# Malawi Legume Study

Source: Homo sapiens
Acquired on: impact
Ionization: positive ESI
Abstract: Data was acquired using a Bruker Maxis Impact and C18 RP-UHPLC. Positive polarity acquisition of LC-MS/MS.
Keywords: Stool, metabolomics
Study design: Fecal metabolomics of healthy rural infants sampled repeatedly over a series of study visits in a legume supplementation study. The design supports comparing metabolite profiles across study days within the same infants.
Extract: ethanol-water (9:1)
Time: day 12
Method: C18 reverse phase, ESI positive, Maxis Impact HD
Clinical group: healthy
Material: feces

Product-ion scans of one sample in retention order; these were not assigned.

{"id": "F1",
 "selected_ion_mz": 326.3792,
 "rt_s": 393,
 "msms": [[326.376,100],[186.223,12],[173.095,5],[307.266,5],[308.269,5],[272.153,5],[162.112,4],[123.114,4],[280.293,4],[153.125,4],[211.943,4],[247.021,4],[251.277,4],[125.130,4],[198.995,3],[169.161,3],[239.090,3],[108.056,3],[281.851,3],[295.091,3],[184.213,3],[194.960,3]]}

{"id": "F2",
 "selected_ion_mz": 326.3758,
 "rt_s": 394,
 "msms": [[326.378,100],[186.223,10],[95.016,6],[308.757,6],[133.095,6],[251.142,6],[95.086,5],[168.081,4],[184.074,4],[279.126,4],[283.309,4],[113.137,4],[316.187,4],[174.972,3],[187.085,3],[91.045,3],[165.061,3],[275.072,3],[310.303,3],[284.858,3],[309.180,3]]}

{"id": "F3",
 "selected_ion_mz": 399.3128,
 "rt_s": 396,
 "msms": [[399.307,100],[85.027,18],[388.284,5],[310.276,4],[151.065,4],[146.098,4],[397.329,4],[295.161,3],[361.929,3],[376.988,3],[389.279,3],[131.001,3],[160.990,3],[299.202,3],[124.019,3],[397.303,3],[169.028,3],[123.040,3],[240.238,3],[287.135,3],[246.918,3],[119.087,2]]}

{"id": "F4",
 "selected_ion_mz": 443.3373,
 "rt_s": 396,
 "msms": [[443.337,100],[165.092,10],[441.256,7],[111.078,6],[441.373,6],[401.283,5],[117.092,5],[441.306,5],[423.308,5],[163.137,5],[76.039,4],[107.087,4],[136.922,4],[334.838,4],[346.964,4],[337.892,4],[213.175,4],[308.107,4],[124.077,4],[137.135,4],[85.064,4],[307.148,4]]}

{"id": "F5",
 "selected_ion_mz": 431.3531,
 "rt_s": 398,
 "msms": [[151.077,100],[431.355,80],[221.119,15],[152.079,14],[413.343,9],[151.040,8],[95.084,8],[312.294,7],[276.132,6],[137.131,6],[191.106,6],[216.110,6],[83.087,5],[163.067,5],[128.065,5],[177.088,5],[371.249,5],[294.855,4],[309.135,4],[361.142,4],[409.292,4],[409.949,4]]}

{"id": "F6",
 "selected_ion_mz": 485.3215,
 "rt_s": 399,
 "msms": [[485.329,100],[397.272,24],[483.355,21],[313.276,19],[162.116,17],[464.335,16],[482.373,13],[341.309,11],[466.384,10],[80.955,9],[163.056,9],[194.966,9],[448.199,9],[429.752,8],[397.233,8],[411.149,8],[158.020,7],[310.312,7],[350.164,7],[362.173,7],[104.105,7],[340.231,7]]}

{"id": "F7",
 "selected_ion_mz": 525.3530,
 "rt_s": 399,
 "msms": [[525.352,100],[184.074,43],[341.303,38],[421.280,25],[155.009,18],[88.041,14],[124.999,13],[508.310,13],[422.278,13],[216.156,12],[509.412,11],[81.030,10],[340.291,10],[337.230,10],[484.293,9],[106.055,9],[137.105,9],[163.015,9],[410.982,9],[353.312,9],[456.395,9],[215.156,9]]}

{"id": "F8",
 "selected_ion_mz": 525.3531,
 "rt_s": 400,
 "msms": [[184.073,100],[525.356,99],[341.300,67],[339.298,31],[173.021,23],[522.423,18],[342.305,17],[137.130,16],[186.124,16],[421.279,15],[353.303,14],[444.823,12],[422.267,11],[426.311,11],[508.314,11],[509.416,11],[171.119,9],[340.285,9],[208.960,9],[273.188,9],[482.372,9],[522.841,9]]}

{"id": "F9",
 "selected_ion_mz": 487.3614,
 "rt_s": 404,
 "msms": [[487.359,100],[485.371,14],[162.038,10],[351.139,8],[269.156,7],[337.205,7],[177.034,6],[339.218,6],[355.215,6],[427.183,6],[451.200,6],[485.293,6],[302.826,5],[312.222,5],[306.156,4],[127.075,4],[403.215,4],[406.265,4],[448.241,4],[136.930,4],[177.993,4],[386.234,4]]}

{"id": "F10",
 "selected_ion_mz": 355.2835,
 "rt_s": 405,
 "msms": [[355.278,100],[263.236,18],[288.917,10],[131.085,7],[313.300,7],[253.138,6],[337.247,6],[137.132,6],[331.771,6],[100.085,5],[199.061,5],[264.250,5],[193.126,5],[208.136,5],[84.089,5],[145.099,5],[149.131,5],[83.087,4],[97.097,4],[303.160,4],[109.102,4],[117.067,4]]}

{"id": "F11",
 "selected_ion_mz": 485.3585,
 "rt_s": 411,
 "msms": [[485.354,100],[313.276,9],[310.317,9],[483.341,8],[421.097,8],[117.994,7],[341.312,7],[387.248,7],[464.023,7],[153.914,6],[359.741,6],[122.105,6],[97.102,6],[169.154,6],[104.108,6],[162.110,6],[322.286,6],[177.109,6],[147.123,5],[299.243,5],[313.255,5],[133.088,5]]}

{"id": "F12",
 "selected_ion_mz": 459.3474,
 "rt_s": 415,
 "msms": [[357.283,100],[358.282,42],[457.345,21],[115.082,17],[457.377,16],[406.396,15],[441.821,15],[175.148,15],[408.746,14],[215.185,12],[105.057,12],[184.078,12],[457.290,11],[121.114,11],[132.091,11],[299.252,11],[331.222,10],[121.098,10],[165.074,10],[120.068,9],[127.077,9],[136.116,9]]}

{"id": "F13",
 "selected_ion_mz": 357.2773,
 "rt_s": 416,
 "msms": [[357.277,100],[247.173,21],[339.274,16],[215.182,16],[355.283,14],[342.057,11],[153.093,11],[209.152,10],[163.146,10],[189.159,9],[177.131,9],[202.178,9],[109.099,9],[148.122,9],[344.199,9],[159.113,8],[133.885,8],[175.147,8],[237.223,8],[332.305,8],[338.352,8],[135.103,7]]}

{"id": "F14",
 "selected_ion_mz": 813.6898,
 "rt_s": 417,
 "msms": [[184.073,100],[811.675,14],[264.266,10],[813.685,9],[185.072,7],[810.608,7],[125.000,6],[811.619,4],[445.154,3],[393.220,3],[676.729,3],[552.532,3],[314.155,3],[158.929,2],[332.223,2],[680.122,2],[553.566,2],[336.242,2],[362.223,2],[773.004,2],[313.062,2],[489.156,2]]}

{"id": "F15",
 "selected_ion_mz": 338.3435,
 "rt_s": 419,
 "msms": [[338.341,100],[114.090,20],[191.181,16],[321.316,16],[252.994,14],[100.077,13],[123.115,12],[139.112,12],[188.975,12],[271.114,12],[90.859,12],[142.125,12],[163.004,12],[255.264,11],[326.697,11],[303.308,11],[318.227,11],[97.062,10],[303.282,10],[293.162,10],[76.077,9],[95.088,9]]}

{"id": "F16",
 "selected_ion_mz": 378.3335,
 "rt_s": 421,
 "msms": [[378.331,100],[347.205,12],[291.160,11],[343.199,11],[140.158,10],[195.119,9],[100.074,9],[81.066,8],[181.015,8],[347.654,8],[153.055,7],[199.147,7],[307.076,7],[293.173,7],[141.062,6],[181.119,6],[329.204,6],[251.121,5],[355.187,5]]}

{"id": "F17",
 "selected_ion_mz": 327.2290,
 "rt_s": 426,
 "msms": [[327.231,100],[251.005,7],[325.258,6],[204.873,6],[135.117,6],[177.104,6],[324.160,5],[268.298,5],[310.311,5],[268.141,5],[95.083,4],[108.091,4]]}

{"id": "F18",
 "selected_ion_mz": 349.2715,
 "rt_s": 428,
 "msms": [[349.272,100],[184.075,10],[177.054,6],[202.820,5],[347.171,5],[187.069,4],[227.289,4],[238.150,4],[284.161,4],[331.375,4],[303.189,4]]}

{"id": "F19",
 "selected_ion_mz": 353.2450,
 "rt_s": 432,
 "msms": [[353.250,100],[331.309,20],[184.078,18],[168.985,12],[332.302,11],[338.346,10],[351.177,10],[273.056,10],[113.029,9],[181.087,9],[103.076,9],[330.998,9],[147.121,9],[200.873,9],[279.179,9],[351.281,8],[264.260,8],[150.067,8],[336.986,8],[212.202,7],[77.008,7],[115.114,7]]}

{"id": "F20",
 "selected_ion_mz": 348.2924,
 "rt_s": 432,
 "msms": [[179.142,100],[293.205,69],[182.165,30],[128.990,25],[346.202,25],[81.074,24],[123.086,22],[150.108,21],[332.264,21],[89.058,20],[147.019,20],[260.116,20],[149.057,19],[179.176,17],[107.085,15],[181.059,15],[137.111,15],[244.868,15],[272.950,14]]}

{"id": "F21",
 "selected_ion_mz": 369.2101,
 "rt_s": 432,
 "msms": [[369.208,100],[109.102,18],[189.161,13],[359.825,12],[203.051,12],[93.066,11],[247.934,10],[354.333,10],[84.080,10],[192.081,10],[159.048,10],[97.070,9],[119.083,9],[183.064,9],[229.073,9],[249.086,9],[251.133,9],[252.131,9],[306.188,8],[132.011,8],[161.140,8],[312.126,8]]}

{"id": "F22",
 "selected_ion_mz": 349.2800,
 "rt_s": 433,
 "msms": [[293.210,100],[179.144,47],[123.080,43],[293.165,26],[331.265,24],[125.003,20],[151.099,20],[89.062,19],[307.229,18],[150.134,15],[329.338,14],[110.073,13],[184.069,13],[339.206,13],[313.261,12],[192.990,11],[325.109,11],[131.002,10],[181.018,10],[251.091,10]]}

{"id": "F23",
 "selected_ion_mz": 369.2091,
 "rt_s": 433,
 "msms": [[369.212,100],[297.309,28],[99.989,22],[203.049,22],[129.043,18],[183.122,17],[186.075,17],[325.208,16],[350.768,16],[338.681,15],[161.134,15],[235.030,15],[337.204,15],[350.333,15],[132.012,14],[351.299,14],[209.145,13],[343.850,13],[351.214,13],[165.137,12],[230.918,12],[231.089,12]]}

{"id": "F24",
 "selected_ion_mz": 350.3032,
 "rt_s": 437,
 "msms": [[350.301,100],[190.036,7],[129.050,6],[331.202,5],[174.905,5],[189.131,5],[337.231,5],[82.064,5],[268.038,4],[331.301,4],[183.121,4],[264.274,4],[321.136,4],[129.076,3],[161.131,3],[184.066,3]]}

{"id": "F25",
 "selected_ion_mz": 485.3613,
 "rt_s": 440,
 "msms": [[485.366,100],[313.276,18],[482.393,17],[483.338,11],[483.386,7],[310.305,7],[337.150,6],[483.416,6],[184.926,6],[140.058,5],[137.068,5],[218.093,5],[278.248,5],[413.263,5],[188.023,5],[295.108,5],[359.203,5],[449.368,4],[124.936,4],[294.094,4],[329.708,4],[442.919,4]]}

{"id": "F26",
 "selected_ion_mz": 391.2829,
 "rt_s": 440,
 "msms": [[391.283,100],[363.221,13],[345.215,13],[111.042,6],[283.124,5],[351.233,5],[247.008,5],[81.075,4],[308.271,4],[364.198,3],[364.229,3]]}

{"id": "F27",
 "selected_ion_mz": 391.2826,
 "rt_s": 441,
 "msms": [[391.283,100],[363.221,26],[345.215,11],[250.045,9],[136.076,9],[350.849,9],[322.697,7],[364.228,7],[129.096,7],[225.067,7],[208.792,7],[346.221,7],[181.998,6],[279.104,6],[279.165,6],[284.133,6],[329.252,5],[333.217,5],[191.150,5]]}

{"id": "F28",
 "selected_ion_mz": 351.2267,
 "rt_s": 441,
 "msms": [[351.229,100],[334.280,18],[165.127,8],[346.200,7],[334.247,6],[349.307,6],[177.116,6],[299.155,6],[349.172,5],[348.286,5],[253.198,4]]}

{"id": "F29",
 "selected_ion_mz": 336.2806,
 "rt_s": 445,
 "msms": [[336.279,100],[196.140,37],[84.020,19],[187.134,16],[132.058,16],[156.121,16],[176.126,15],[205.188,15],[99.120,14],[178.134,14],[299.223,12],[195.129,12],[333.059,12],[93.057,11],[183.215,11],[227.206,11],[75.039,10],[109.102,10],[217.003,10],[227.133,9]]}

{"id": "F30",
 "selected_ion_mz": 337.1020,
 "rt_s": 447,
 "msms": [[337.105,100],[331.206,6],[314.209,2],[335.196,2],[335.226,2],[294.228,2],[83.085,2],[218.904,1],[313.198,1],[113.135,1],[313.875,1],[332.211,1],[223.099,1],[335.011,1]]}
